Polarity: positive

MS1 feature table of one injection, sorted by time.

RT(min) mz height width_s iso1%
8.74 102.093 2.1e1 40 -
8.74 140.992 1.0e1 3 -
8.75 159.966 1.3e1 5 -
8.75 242.891 5.1e0 4 -
8.75 102.034 4.1e0 4 -
8.76 112.962 1.3e1 7 -
8.76 243.884 8.1e0 4 -
8.77 186.961 3.7e1 17 -
8.77 139.989 2.2e1 7 -
8.77 117.964 1.1e1 10 -
8.77 101.070 4.1e0 4 -
8.78 185.987 1.8e1 5 -
8.78 536.332 7.1e0 4 -
8.79 155.002 4.1e1 17 -
8.79 125.973 9.1e0 4 -
8.79 282.907 5.1e0 3 -
8.80 110.531 4.1e0 5 -
8.81 201.009 3.7e1 8 -
8.81 128.032 5.1e0 3 -
8.82 184.987 1.5e1 5 -
8.83 114.972 1.1e1 4 -
8.84 157.029 4.1e0 4 -
8.85 184.991 1.9e1 7 -
8.85 100.514 1.9e1 6 -
8.85 158.004 1.1e1 4 -
8.86 100.510 2.0e1 5 -
8.87 112.518 1.1e1 11 -
8.88 130.970 4.4e1 20 -
8.88 111.525 1.9e1 6 -
8.90 112.957 1.1e1 4 -
8.90 139.996 1.8e1 4 -
8.93 158.008 9.1e0 3 -
8.93 102.032 5.1e0 5 -
8.94 258.893 1.3e1 2 -
8.95 110.520 5.1e0 5 -
8.96 101.078 7.0e0 4 -
8.96 260.877 4.1e0 5 -
8.97 182.988 4.2e1 9 -
8.97 153.993 7.5e0 6 -
8.98 139.991 2.1e1 4 -
